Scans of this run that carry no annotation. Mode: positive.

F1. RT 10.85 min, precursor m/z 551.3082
strong (>30%): 425.164 465.243
medium (5-30%): 185.063 199.072 200.082 271.141 287.106 303.076 331.160 426.119 466.219 467.197 479.231 532.367
weak (<5%): 184.203 213.046 215.106 227.126 235.980 243.053 244.224 272.176 332.110 393.111 426.244 427.207 471.236 533.329

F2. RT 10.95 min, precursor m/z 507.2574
strong (>30%): 243.089 299.150 349.150 381.187 421.198 429.303
medium (5-30%): 171.050 192.989 199.016 215.041 229.100 259.055 287.150 300.170 350.091 351.143 382.159 422.212 428.292 435.267 436.393 445.248 487.287 488.113 497.212 498.406 498.716 499.106

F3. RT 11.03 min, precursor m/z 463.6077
strong (>30%): 337.154 385.255
medium (5-30%): 170.975 199.073 215.041 243.118 255.134 256.074 338.166 377.139 444.359 446.211
weak (<5%): 243.241 306.194 339.060 351.962 378.120 379.241 391.188 411.133 419.200 439.797 443.703 443.994 445.185 450.139 454.790 461.868

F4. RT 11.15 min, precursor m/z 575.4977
strong (>30%): 455.340 495.305
medium (5-30%): 456.279 496.379
weak (<5%): 239.035 265.025 287.022 319.165 335.241 354.991 405.178 411.185 411.385 457.284 471.307 472.321 494.307 497.134 511.101 520.929 530.153 535.995 538.053 538.372 541.400 558.009 558.709 571.116

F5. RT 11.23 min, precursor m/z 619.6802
strong (>30%): 499.327
medium (5-30%): 500.344 539.312 540.315 561.391
weak (<5%): 194.959 239.017 363.316 411.232 455.361 456.301 495.337 501.315 515.294 531.267 562.312 578.182 600.320

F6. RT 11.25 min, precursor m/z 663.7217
strong (>30%): 543.356 544.343
medium (5-30%): 545.402 583.356
weak (<5%): 239.050 265.130 309.126 471.366 499.361 500.315 575.251 582.958 584.363

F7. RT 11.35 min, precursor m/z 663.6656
strong (>30%): 543.363 544.340
medium (5-30%): 583.334
weak (<5%): 309.054 338.090 363.311 499.305 500.307 538.054 545.373 545.500 551.211 559.293 584.318 607.169 608.299 619.337 620.241 641.634 644.406

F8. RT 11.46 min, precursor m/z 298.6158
strong (>30%): 115.147 147.147 154.959 182.960 185.953 211.147 229.921 235.022 255.264 268.297 270.210 273.713 274.823 279.216 280.117 289.053
medium (5-30%): 261.241 281.272

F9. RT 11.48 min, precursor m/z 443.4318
strong (>30%): 315.182 385.372 423.229 424.267 425.295 426.301 427.263
medium (5-30%): 211.116 249.150 283.021 299.258 319.149 341.241 351.122 363.302 397.278 405.196 406.341 407.261 408.330 420.751 422.961 423.416 424.499 426.423 432.778 434.809 437.861

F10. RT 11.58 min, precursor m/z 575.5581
strong (>30%): 393.172 455.301
medium (5-30%): 297.116 394.173 419.141 440.180 456.206 495.150 500.054 501.755 502.112 510.125 517.397 528.265 529.015 531.302 535.157 535.731 541.109 542.238 544.221 546.036 556.417 556.915 557.240 558.194 559.169 564.710

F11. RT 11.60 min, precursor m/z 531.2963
strong (>30%): 349.148 511.359 512.339
medium (5-30%): 273.085 350.131 411.315 451.329 513.254 516.304
weak (<5%): 286.220 318.358 321.188 430.285 472.243 473.154 473.372 483.245 485.056 485.964 488.352 497.084 501.297 503.301 503.706 514.193 518.572 520.343 520.923

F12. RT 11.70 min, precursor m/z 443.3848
strong (>30%): 261.118 311.219 409.213 423.213 425.266
medium (5-30%): 199.080 210.991 235.131 256.201 262.021 283.204 297.206 299.146 316.123 342.359 363.275 379.257 391.273 397.205 397.694 407.326 420.739 424.403 424.651 426.270 426.522 434.118 434.372

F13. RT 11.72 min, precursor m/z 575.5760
strong (>30%): 393.127 455.320
medium (5-30%): 265.106 308.080 347.203 405.273 412.245 420.274 447.097 474.326 477.199 485.189 495.301 496.219 496.527 516.368 539.214 547.719 548.117 553.429 553.871 556.400 557.146 557.463 558.280 559.131 565.990 567.741

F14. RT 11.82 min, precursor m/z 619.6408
strong (>30%): 499.346
medium (5-30%): 233.085 236.022 239.079 303.147 332.115 393.183 437.225 452.721 475.522 494.465 500.271 500.569 501.269 515.293 517.960 539.219 540.326 540.494 560.741 569.210 574.983 577.495 580.616 581.617 590.272 600.178 602.526

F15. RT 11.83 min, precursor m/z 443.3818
strong (>30%): 425.267
medium (5-30%): 186.214 255.216 261.105 285.078 310.142 311.319 313.168 315.175 316.155 317.205 341.192 372.230 379.248 382.233 383.150 397.284 400.862 407.303 420.897 423.263 424.285 426.286 427.333 428.294 429.406
weak (<5%): 271.147 326.272

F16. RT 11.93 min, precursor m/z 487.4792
strong (>30%): 229.241 305.080 350.241 375.263 377.366 387.116 407.243 423.275 426.307 427.304 428.195 429.308 442.049 443.209 445.285 446.945 456.709 458.126 468.125 468.433 469.108 469.299 470.295 471.267
medium (5-30%): 283.147 402.147 405.367 412.047

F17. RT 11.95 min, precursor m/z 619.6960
strong (>30%): 499.327 500.329
medium (5-30%): 437.209 539.135 583.303 599.908 600.237 601.235 603.221
weak (<5%): 332.177 337.243 417.196 455.269 456.350 463.834 479.455 501.279 539.434 540.070 540.834 558.151 560.347 574.288 574.868 579.939 596.901 602.255 602.877

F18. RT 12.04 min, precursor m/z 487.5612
strong (>30%): 407.193 409.224 426.349 469.294 471.274
medium (5-30%): 257.085 259.124 305.159 338.741 371.166 408.295 415.242 427.137 427.374 428.234 429.243 438.993 441.067 443.252 444.034 445.217 451.292 452.403 458.282 465.951 468.222 470.101 470.386

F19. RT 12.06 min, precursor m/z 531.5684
strong (>30%): 245.039 310.088 349.103 411.277 438.475 450.136 451.268 453.209 471.311 485.170 486.095 495.367 500.978 501.212 511.924 512.260 513.091 513.367 513.546 514.161 515.268 529.452
medium (5-30%): 473.123 484.209 488.987 496.323 499.427 508.046

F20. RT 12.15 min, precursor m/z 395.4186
strong (>30%): 269.196 293.206 311.237 377.306
medium (5-30%): 201.054 211.172 227.115 241.166 251.176 252.178 253.196 270.168 271.237 294.288 297.166 307.258 308.266 312.282 325.244 335.247 337.239 378.306
weak (<5%): 185.053 199.146 237.158 265.163 279.218 283.204

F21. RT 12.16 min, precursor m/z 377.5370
strong (>30%): 157.072 159.110 171.130 197.100 253.151
medium (5-30%): 128.090 142.092 143.119 155.156 158.184 160.060 161.101 172.124 183.081 185.168 195.074 198.070 199.178 211.189 223.116 237.075 251.187 252.186 279.146 293.192 307.269
weak (<5%): 129.087 249.062

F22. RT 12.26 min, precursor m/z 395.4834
strong (>30%): 269.195 293.197 311.178 377.310
medium (5-30%): 159.131 171.107 185.086 201.147 209.147 223.043 227.084 241.113 251.121 252.138 253.208 268.160 271.112 283.251 297.307 307.184 313.258 325.277 335.281 337.238 339.115 349.280 376.266 378.324

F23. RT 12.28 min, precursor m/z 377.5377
strong (>30%): 157.102 159.094 171.135 197.116 251.110 293.177 346.380
medium (5-30%): 133.057 160.120 183.172 185.153 195.158 198.178 209.167 211.103 213.128 225.147 237.197 253.128 260.147 283.254 297.210 307.186 315.117 335.284 340.163 341.053 357.974

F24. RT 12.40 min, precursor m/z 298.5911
strong (>30%): 155.016 183.019 185.928 186.803 200.903 212.959 224.022 255.059 268.741 288.022
medium (5-30%): 225.180

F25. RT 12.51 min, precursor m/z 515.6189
strong (>30%): 350.240 350.745
medium (5-30%): 351.284 415.206 416.186 457.360 498.248 508.709
weak (<5%): 231.123 314.022 340.383 341.116 351.821 352.212 373.340 416.693 418.273 429.239 440.064 445.117 449.002 465.741 468.155 469.024 479.191 483.146 492.428 496.257

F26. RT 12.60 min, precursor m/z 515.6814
strong (>30%): 350.213 415.269 457.295 497.278 498.360 499.274
medium (5-30%): 349.096 350.739 399.162 416.212 421.065 435.154 437.215 439.213 441.219 454.308 455.318 458.325 459.409 467.065 468.243 469.184 472.157 480.535 482.224 484.214 493.743 496.216

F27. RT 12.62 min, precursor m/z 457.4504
strong (>30%): 441.263
medium (5-30%): 212.271 259.102 295.091 334.140 354.190 367.414 376.139 393.263 396.317 399.241 417.147 422.352 431.349 434.211 434.873 437.315 438.289 439.297 440.279 446.210 447.309
weak (<5%): 200.181 275.124 366.404 395.300 421.358 449.243

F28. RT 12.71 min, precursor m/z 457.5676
strong (>30%): 212.219 399.278 438.327 441.304
medium (5-30%): 213.203 244.226 261.114 298.210 311.296 315.278 329.132 339.303 371.227 376.176 377.306 383.225 397.258 411.106 411.308 413.332 421.339 423.164 425.275 436.455 437.531 439.222 440.492 455.048

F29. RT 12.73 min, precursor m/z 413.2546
strong (>30%): 393.250 394.248 395.236 396.376
medium (5-30%): 157.045 191.045 240.192 241.223 245.076 251.099 255.203 267.138 270.213 271.089 283.203 311.261 314.730 325.230 327.309 341.176 355.381 365.332 368.242 376.284 377.277 383.234 394.395 397.471

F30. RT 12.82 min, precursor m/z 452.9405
strong (>30%): 312.385
medium (5-30%): 310.382 313.384
weak (<5%): 184.189 311.386 314.374

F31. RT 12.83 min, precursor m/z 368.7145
strong (>30%): 133.053 160.053 161.178 174.083 176.920 187.115 251.303 255.116 257.258 273.022 298.741 307.991 324.280 344.679 345.798 349.194
medium (5-30%): 147.084 180.128 184.114 233.115 241.022 259.178 269.241 271.241 291.681 313.178 353.430 364.897

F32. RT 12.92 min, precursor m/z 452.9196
strong (>30%): 312.367
medium (5-30%): 184.228 313.388
weak (<5%): 191.201 267.294 311.340 314.389 353.959 369.379 370.247 371.281 373.027 393.208 411.135 422.291 435.289

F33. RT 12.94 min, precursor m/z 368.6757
strong (>30%): 243.165 324.385 349.177
medium (5-30%): 141.022 161.138 197.106 211.147 215.013 225.139 229.032 279.115 283.147 287.805 290.148 297.115 303.178 304.962 307.115 309.142 324.108 325.115 325.988 326.679 327.108 339.226 340.295 345.951 355.836

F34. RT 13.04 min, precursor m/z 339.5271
strong (>30%): 303.302 321.292
medium (5-30%): 113.135 153.120 199.137 205.240 209.120 213.097 223.181 227.120 237.267 241.238 255.139 269.154 304.271 322.319
weak (<5%): 121.144 135.092 143.132 163.170 177.168 181.212 185.149 191.148 219.225 251.194 283.237 297.306

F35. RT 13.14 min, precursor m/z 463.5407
strong (>30%): 355.194
medium (5-30%): 218.071 267.094 337.139 353.218 356.208 377.199 405.230 406.279 407.198 408.116 435.324 444.362 445.242 460.438
weak (<5%): 269.116 290.076 306.001 338.264 364.300 385.307 403.385 427.079 443.078 447.159 459.302 459.742 460.993

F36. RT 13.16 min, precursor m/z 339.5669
strong (>30%): 321.266 322.323
medium (5-30%): 152.053 171.062 180.116 185.172 194.087 195.160 211.095 213.772 219.209 227.140 228.137 253.087 265.054 281.053 293.069 296.093 303.284 304.206 309.141 313.166

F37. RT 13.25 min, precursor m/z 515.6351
strong (>30%): 395.312
medium (5-30%): 256.285 257.223 284.330 396.320 411.349 435.332
weak (<5%): 143.101 229.218 258.315 283.242 303.243 312.252 347.245 391.367 397.300 427.162 436.283 455.260 457.231 470.182 471.411 479.239 496.020 496.382 497.381 498.362 499.241

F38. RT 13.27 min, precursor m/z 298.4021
strong (>30%): 120.081 134.092 148.053 170.017 210.090 211.108 225.148 254.172 279.145
medium (5-30%): 121.023 125.116 145.021 171.084 190.959 209.053 220.209 224.126 240.084 250.947 262.271 270.334 274.866 280.270 290.022 292.350 296.283

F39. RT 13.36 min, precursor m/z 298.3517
strong (>30%): 134.066 148.049 210.096 211.150 225.104
medium (5-30%): 107.084 131.022 147.172 157.113 163.178 180.084 196.147 197.111 209.088 210.952 224.103 226.896 237.241 238.126 239.053 240.275 242.234 257.022 263.209 268.293 275.755 279.229 296.218

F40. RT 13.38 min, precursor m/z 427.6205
strong (>30%): 161.015 409.257
medium (5-30%): 162.027 201.141 215.071 227.111 285.023 285.268 299.103 301.073 309.257 311.110 324.300 339.173 340.152 341.266 361.149 365.259 370.249 378.290 381.307 391.260 407.377 408.317 408.763 410.245 410.378
weak (<5%): 283.165

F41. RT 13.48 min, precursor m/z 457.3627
strong (>30%): 401.256 415.172 416.229 436.380 437.304 438.255 439.368
medium (5-30%): 227.212 249.080 314.709 329.133 329.679 366.294 369.198 371.086 377.123 385.741 388.096 394.731 399.266 402.175 413.212 434.183 434.858 435.300 440.463 441.275 448.313

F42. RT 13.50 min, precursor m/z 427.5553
strong (>30%): 267.165 285.165 391.293 409.299 410.278
medium (5-30%): 239.250 251.124 268.215 281.204 283.225 289.181 291.173 303.185 307.251 309.230 311.278 321.178 325.228 327.239 339.219 363.331 373.293 381.275 383.232 392.257 399.401 408.237 411.305

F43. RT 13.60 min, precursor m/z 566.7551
strong (>30%): 341.301 387.224 387.732 388.214
medium (5-30%): 342.285 388.716 389.233 415.213 507.147
weak (<5%): 247.024 254.097 255.102 268.149 343.263 359.270 362.168 385.772 386.195 386.869 416.324 417.181 418.139 434.310 435.227 491.277 492.388 508.236 509.328

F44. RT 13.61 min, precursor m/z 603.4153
strong (>30%): 483.319
medium (5-30%): 484.326 523.318
weak (<5%): 239.075 265.050 347.169 439.292 485.333 499.361 524.337 561.105

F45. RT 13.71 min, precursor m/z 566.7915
strong (>30%): 551.383
medium (5-30%): 313.170 327.221 341.306 342.286 387.241 387.758 388.183 507.312 547.388 548.482 550.535
weak (<5%): 177.113 254.149 311.227 312.209 313.384 356.403 357.371 359.258 411.252 434.347 439.411 463.438 496.268 522.271 549.375 557.320

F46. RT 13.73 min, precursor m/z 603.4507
strong (>30%): 483.337 484.359
medium (5-30%): 523.330 524.325
weak (<5%): 239.046 265.138 283.075 309.131 389.208 391.357 405.246 418.273 439.388 455.327 479.360 485.320 499.340 533.383 539.016 557.338 559.269 561.040 563.062 584.269 585.490 586.357 594.130 601.458

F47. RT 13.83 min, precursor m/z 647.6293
strong (>30%): 527.381
medium (5-30%): 441.303 528.367 567.299 591.350
weak (<5%): 235.140 239.046 255.912 283.059 291.080 309.166 329.118 353.109 385.232 442.334 483.326 529.352 543.291 568.261 568.433 599.482 601.488 602.992 613.293 630.019 630.302 631.367 645.569

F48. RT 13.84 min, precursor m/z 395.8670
strong (>30%): 251.153 311.203 377.299
medium (5-30%): 241.126 253.205 269.164 270.103 271.211 283.113 293.248 294.234 307.161 312.202 325.215 335.181 378.288
weak (<5%): 185.131 197.203 215.038 237.187 240.158 252.181 265.285 272.171 295.069 297.177 309.213 337.297

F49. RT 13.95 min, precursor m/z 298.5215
strong (>30%): 132.866 141.930 186.985 237.215 240.240 250.928 256.241 279.179 280.153 281.107 283.053
medium (5-30%): 127.022 135.071 199.959 210.991 236.147 248.959 257.115 268.928 269.245 270.272 274.710

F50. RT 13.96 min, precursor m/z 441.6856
strong (>30%): 261.136 315.114 345.248 385.274 399.223 420.956 422.279 423.277 424.305 425.230
medium (5-30%): 269.287 271.202 279.866 281.060 283.026 285.198 299.108 317.225 329.120 353.254 370.367 381.268 383.179 395.322 397.241 401.143 407.225 412.116

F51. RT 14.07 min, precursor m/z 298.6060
strong (>30%): 161.928 171.087 182.959 184.178 250.787 251.886 254.835 255.216 256.000 264.178 275.709 276.834 279.152 280.240 281.116 294.045
medium (5-30%): 159.053 185.114 202.865 203.091 253.989 256.150

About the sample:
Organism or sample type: Fungi
MS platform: amaZon X
Preparation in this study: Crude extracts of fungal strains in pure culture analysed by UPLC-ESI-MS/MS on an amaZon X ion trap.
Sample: method: UPLC-ESI-MS/MS, amaZon X; material: crude extract of pure fungal culture; setting: root endosphere isolate
Dataset: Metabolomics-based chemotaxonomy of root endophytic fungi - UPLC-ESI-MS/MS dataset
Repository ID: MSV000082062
